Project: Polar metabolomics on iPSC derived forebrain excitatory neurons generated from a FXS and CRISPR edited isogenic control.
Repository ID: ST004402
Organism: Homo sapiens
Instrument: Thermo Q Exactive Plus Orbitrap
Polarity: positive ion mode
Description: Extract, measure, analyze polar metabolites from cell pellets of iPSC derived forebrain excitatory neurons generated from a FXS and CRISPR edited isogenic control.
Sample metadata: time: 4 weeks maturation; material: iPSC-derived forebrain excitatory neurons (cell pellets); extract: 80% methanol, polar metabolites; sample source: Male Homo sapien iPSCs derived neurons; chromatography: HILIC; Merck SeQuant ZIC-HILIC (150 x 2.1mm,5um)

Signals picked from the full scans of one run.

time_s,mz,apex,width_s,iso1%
432,142.123,4.2e4,38,-
434,139.018,4.2e5,29,-
434,225.131,3.1e5,131,-
434,156.991,2.0e5,27,-
434,333.169,9.3e4,12,-
434,144.927,8.1e4,19,-
434,137.984,6.4e4,16,-
434,200.103,5.8e4,10,-
434,121.076,5.6e4,26,-
434,97.040,5.5e4,36,-
434,169.076,4.9e4,19,-
434,175.098,4.7e4,25,-
434,178.035,3.7e4,16,-
434,156.138,2.7e4,9,-
434,120.093,2.6e4,10,-
435,102.128,3.3e5,25,-
435,195.121,1.6e5,49,-
435,179.154,1.2e5,33,-
435,170.096,9.2e4,64,-
435,202.921,6.7e4,12,-
435,120.972,6.0e4,13,-
435,164.093,5.6e4,19,-
435,150.103,5.6e4,35,-
435,150.091,5.4e4,33,-
435,148.124,5.3e4,13,-
435,353.207,5.2e4,56,-
435,165.102,4.7e4,46,-
435,180.044,4.7e4,20,-
435,122.006,4.6e4,10,-
435,238.143,3.9e4,12,-
435,149.060,3.8e4,9,-
436,97.992,2.5e5,49,-
436,89.108,8.8e4,26,-
436,158.986,8.3e4,19,-
436,112.076,6.2e4,38,-
436,103.087,5.8e4,13,-
436,139.988,5.6e4,16,-
436,136.950,4.5e4,9,-
436,269.211,4.3e4,17,-
436,135.092,4.2e4,16,-
436,199.108,3.9e4,20,-
438,163.110,2.5e5,13,-
438,141.051,7.8e4,23,-
438,212.033,6.3e4,12,-
438,162.929,6.1e4,14,-
438,186.944,5.9e4,10,-
438,291.068,5.5e4,9,-
438,83.086,5.2e4,19,-
438,155.081,5.2e4,25,-
438,196.133,4.5e4,14,-
438,393.297,4.1e4,17,-
438,201.123,4.0e4,23,-
438,220.925,3.7e4,12,-
438,188.107,3.1e4,16,-
438,166.975,3.1e4,9,-
438,207.017,3.1e4,13,-
439,102.092,2.4e5,23,-
439,146.980,1.9e5,23,-
439,118.082,1.2e5,13,-
439,118.090,1.2e5,26,-
439,103.039,1.2e5,14,-
439,172.097,7.9e4,39,-
439,218.102,7.1e4,20,-
439,192.087,6.8e4,29,-
439,96.958,5.6e4,13,-
439,100.051,5.6e4,43,-
439,236.128,4.6e4,25,-
439,200.068,4.5e4,17,-
439,142.098,4.5e4,16,-
439,169.142,4.2e4,29,-
439,104.104,3.8e4,14,-
439,160.133,3.5e4,14,-
441,173.092,3.1e5,16,-
441,164.067,2.1e5,42,-
441,162.104,1.6e5,22,-
441,162.092,1.3e5,12,-
441,85.077,1.1e5,36,-
441,405.199,9.7e4,25,-
441,237.196,9.0e4,40,-
441,162.133,6.3e4,14,-
441,810.132,5.5e4,13,-
441,98.097,5.4e4,56,-
441,171.138,4.9e4,19,-
441,166.123,4.9e4,27,-
441,168.113,4.2e4,7,-
441,105.070,4.1e4,29,-
441,165.120,3.6e4,12,-
441,150.066,3.5e4,20,-
441,101.060,3.4e4,12,-
441,206.154,3.2e4,13,-
441,180.138,3.1e4,13,-
442,162.107,3.2e5,13,-
442,120.102,1.7e5,33,-
442,116.107,1.3e5,13,-
442,162.095,9.5e4,12,-
442,146.113,8.0e4,9,-
442,149.082,6.8e4,39,-
442,154.098,6.5e4,36,-
442,75.056,5.0e4,27,-
442,220.071,4.9e4,9,-
442,174.149,4.3e4,10,-
442,107.049,4.3e4,16,-
442,124.059,3.9e4,17,-
442,184.108,3.6e4,17,-
442,159.157,2.9e4,10,-
444,115.087,3.5e5,35,-
444,240.180,1.1e5,71,-
444,146.124,8.4e4,10,-
444,163.098,6.7e4,36,-
444,167.118,5.0e4,16,-
444,82.066,4.9e4,36,-
444,176.092,4.8e4,48,-
444,104.037,4.0e4,12,-
444,139.098,3.9e4,19,-
444,304.140,3.6e4,12,-
444,274.187,3.5e4,10,-
444,177.113,2.8e4,14,-
445,213.123,1.5e5,29,-
445,385.129,1.1e5,12,-
445,208.133,8.4e4,40,-
445,148.042,7.9e4,7,-
445,244.129,6.7e4,17,-
445,428.275,5.4e4,23,-
445,236.164,4.5e4,22,-
445,163.123,4.3e4,7,-
445,184.181,3.9e4,17,-
445,283.165,3.7e4,19,-
445,150.027,3.2e4,14,-
447,210.017,4.9e5,12,-
447,100.112,4.8e5,42,8
447,150.128,2.2e5,23,-
447,126.066,1.3e5,36,-
447,118.082,1.0e5,25,-
447,183.149,1.0e5,23,-
447,261.127,9.7e4,16,-
447,138.066,6.7e4,56,-
447,245.027,6.7e4,10,-
447,167.053,6.4e4,13,-
447,421.105,6.4e4,10,-
447,229.049,5.6e4,10,-
447,89.035,4.9e4,16,-
447,199.087,2.8e4,10,-
448,147.022,4.2e5,14,-
448,123.055,3.9e5,39,-
448,102.055,3.1e5,17,-
448,74.024,2.8e5,13,-
448,75.027,2.4e5,12,-
448,303.137,1.8e5,14,-
448,182.085,1.7e5,9,-
448,240.108,7.8e4,26,-
448,284.197,6.9e4,12,-
448,206.025,6.5e4,33,-
448,203.102,6.1e4,16,-
448,276.066,6.0e4,10,-
448,204.009,5.9e4,10,-
448,154.053,5.2e4,9,-
448,101.017,4.8e4,16,-
448,118.092,4.3e4,10,-
448,201.160,4.0e4,17,-
449,277.199,2.3e5,32,-
449,247.129,1.4e5,12,-
449,220.133,1.2e5,40,-
449,161.096,9.6e4,38,-
449,112.051,7.0e4,38,-
449,199.083,6.9e4,7,-
449,259.190,6.7e4,30,-
449,224.113,5.5e4,23,-
449,154.123,4.8e4,32,-
449,279.101,4.6e4,10,-
449,170.065,4.4e4,22,-
449,245.981,3.8e4,6,-
449,238.180,3.0e4,13,-
451,119.086,8.6e4,25,-
451,292.035,6.2e4,14,-
451,164.082,4.6e4,23,-
451,134.118,3.3e4,9,-
452,181.061,3.6e5,13,14
452,168.102,7.4e4,32,-
452,167.093,5.1e4,27,-
452,115.958,5.1e4,26,-
452,109.101,4.8e4,22,-
452,133.101,4.4e4,33,-
454,120.056,4.2e5,6,-
454,168.066,2.1e5,9,-
454,118.083,9.2e4,28,-
454,356.091,6.4e4,10,-
454,82.945,6.0e4,29,-
454,388.342,4.9e4,26,-
454,167.154,4.3e4,13,-
454,174.957,4.3e4,25,-
454,124.898,4.2e4,9,-
454,246.054,4.1e4,7,-
454,254.175,3.9e4,48,-
454,154.980,3.4e4,19,-
454,118.099,2.9e4,23,-
455,259.092,3.9e5,10,16
455,80.948,1.7e5,32,-
455,247.058,1.7e5,13,-
455,144.102,1.5e5,41,-
455,127.050,1.2e5,38,-
455,180.086,1.2e5,9,-
455,276.144,1.1e5,9,-
455,400.244,8.1e4,27,-
455,155.154,6.2e4,36,-
455,166.134,5.9e4,33,-
455,96.057,4.9e4,12,-
455,188.092,4.6e4,32,-
455,214.942,4.5e4,25,-
455,228.123,4.4e4,26,-
455,760.583,4.3e4,13,-
455,284.207,3.8e4,7,-
455,186.149,3.7e4,20,-
455,203.184,3.5e4,32,-
457,158.154,3.7e5,30,-
457,156.984,2.4e5,12,-
457,166.061,1.8e5,13,-
457,174.076,1.3e5,38,-
457,319.093,1.1e5,10,-
457,156.102,6.1e4,16,-
457,98.985,5.5e4,12,-
457,181.134,4.6e4,12,-
457,178.035,3.9e4,22,-
457,175.090,3.4e4,16,-
457,101.060,3.1e4,9,-
457,149.060,2.9e4,12,-
458,297.111,4.4e5,12,13
458,101.108,2.3e5,81,-
458,313.176,8.1e4,35,-
458,137.071,7.0e4,29,-
458,341.075,5.3e4,9,-
458,248.113,4.4e4,13,-
458,142.098,3.8e4,10,-
460,189.123,2.2e5,17,-
460,168.097,1.5e5,13,-
460,168.006,1.2e5,13,-
460,122.097,1.1e5,36,-
460,276.108,1.0e5,10,-
460,212.081,6.7e4,17,-
460,170.117,4.8e4,22,-
460,287.060,4.6e4,13,-
460,96.068,4.3e4,10,-
460,131.082,3.5e4,35,-
461,262.128,2.3e5,10,-
461,246.097,1.0e5,10,-
461,160.076,6.1e4,26,-
461,186.076,4.7e4,12,-
462,156.984,3.3e5,17,-
462,183.086,9.7e4,16,-
462,165.076,8.8e4,16,-
462,159.157,4.8e4,16,-
462,185.128,3.0e4,10,-
462,89.060,2.7e4,10,-
462,203.006,2.3e4,9,-
464,120.066,3.9e5,13,-
464,147.065,7.8e4,12,-
464,129.055,7.6e4,25,-
464,107.049,2.8e4,9,-
465,712.067,5.4e4,15,-
465,550.062,3.7e4,20,-
465,115.059,2.6e4,10,-
465,233.872,2.5e4,13,-
467,719.058,1.7e5,13,-
467,181.037,1.2e5,12,-
467,552.060,9.3e4,13,-
467,505.048,8.7e4,12,-
467,605.062,6.9e4,13,-
467,206.048,6.7e4,17,-
467,658.066,5.4e4,15,-
467,721.054,5.3e4,12,-
467,196.007,3.7e4,13,-
467,609.057,3.4e4,12,-
467,556.053,2.9e4,12,-
468,501.054,4.5e5,13,-
468,497.060,4.2e5,13,-
468,177.043,4.1e5,13,-
468,448.050,4.0e5,13,-
468,336.053,3.9e5,13,-
468,717.061,3.8e5,13,-
468,102.055,3.8e5,6,-
468,179.040,3.8e5,13,-
468,709.072,3.6e5,13,-
468,285.047,3.6e5,13,-
468,342.044,2.7e5,13,-
468,391.053,2.7e5,13,-
468,283.050,2.5e5,13,-
468,393.050,2.5e5,13,-
468,287.044,2.3e5,13,-
468,389.056,1.1e5,13,-
468,289.041,7.5e4,12,-
468,344.041,7.4e4,10,-
468,232.043,5.4e4,12,-
468,174.994,5.2e4,15,-
468,660.063,5.2e4,12,-
468,452.044,5.2e4,12,-
468,339.048,4.1e4,6,-
468,79.229,3.5e4,10,-
468,79.007,3.1e4,10,-
468,500.053,2.9e4,6,-
468,79.451,2.7e4,9,-
468,188.107,2.2e4,9,-
470,442.059,2.3e5,13,-
470,503.051,2.3e5,13,-
470,450.047,1.9e5,13,-
470,495.063,1.8e5,12,-
470,395.047,1.3e5,15,-
470,607.061,8.3e4,10,-
470,240.142,8.1e4,38,-
470,554.056,7.4e4,12,-
470,106.053,4.6e4,7,-
470,397.044,4.0e4,10,-
470,447.051,3.4e4,10,-
470,656.069,2.9e4,9,-
470,135.044,2.7e4,12,-
471,198.011,2.2e5,26,-
471,178.071,1.4e5,9,-
471,158.981,1.3e5,25,-
471,347.094,9.7e4,10,-
471,707.075,8.2e4,13,-
471,200.007,8.0e4,25,-
471,178.061,6.0e4,12,-
471,236.164,3.9e4,10,-
473,274.092,2.5e5,13,12
473,381.129,7.9e4,12,-
473,220.118,3.0e4,7,-
474,144.066,3.4e5,27,-
474,268.104,1.2e5,30,-
474,201.160,9.2e4,17,-
474,118.082,7.3e4,26,-
474,212.081,6.9e4,14,-
474,220.097,6.3e4,14,-
474,180.003,5.6e4,13,-
474,113.035,5.6e4,14,-
474,132.056,3.6e4,19,-
476,86.060,4.6e5,7,-
476,305.069,2.5e5,14,-
476,299.052,2.4e5,20,-
476,310.113,1.6e5,12,-
476,440.093,1.6e5,14,-
476,234.185,7.2e4,10,-
476,137.046,7.2e4,26,-
476,275.124,6.0e4,9,-
476,260.171,6.0e4,12,-
476,182.092,5.9e4,20,-
476,188.035,5.6e4,6,-
476,139.050,5.4e4,36,-
476,191.103,4.5e4,12,-
476,247.140,4.5e4,9,-
476,225.123,4.2e4,13,-
476,100.040,4.0e4,16,-
476,206.067,3.7e4,25,-
477,70.066,3.8e5,14,-
477,195.080,2.6e5,10,-
477,198.043,2.3e5,10,-
477,263.074,1.8e5,10,-
477,424.115,1.7e5,14,-
477,165.139,1.6e5,27,-
477,402.133,1.5e5,13,-
477,283.075,1.4e5,16,-
477,332.095,1.1e5,10,-
477,358.197,1.1e5,9,-
477,120.051,1.0e5,14,-
477,234.097,9.4e4,9,-
477,172.170,6.3e4,9,-
477,231.097,6.2e4,12,-
477,152.057,5.7e4,17,-
477,239.049,5.7e4,7,-
477,205.097,5.2e4,12,-
477,216.086,5.1e4,14,-
477,181.097,4.6e4,19,-
477,155.081,3.8e4,19,-
477,192.077,3.5e4,20,-
478,120.061,5.1e5,13,-
478,365.105,4.0e5,17,17
478,217.062,2.2e5,10,-
478,213.094,2.0e5,14,-
478,436.083,9.9e4,12,-
478,148.112,9.4e4,22,-
478,418.111,8.1e4,14,-
478,401.214,7.0e4,7,-
478,252.988,6.8e4,10,-
478,162.076,6.6e4,19,-
478,403.134,6.5e4,7,-
478,228.123,4.9e4,12,-
478,182.165,4.2e4,7,-
478,406.131,4.1e4,9,-
480,98.060,3.2e5,16,-
480,161.092,2.6e5,13,-
480,142.048,2.6e5,13,-
480,222.116,2.2e5,16,-
480,206.991,1.2e5,12,-
480,414.101,1.1e5,9,-
480,173.041,1.1e5,12,-
480,261.120,1.0e5,17,-
480,274.071,9.1e4,10,-
480,186.112,6.4e4,61,-
480,128.082,5.9e4,16,-
480,283.988,5.9e4,9,-
480,209.129,5.3e4,12,-
480,318.097,5.0e4,7,-
480,156.138,4.0e4,35,-
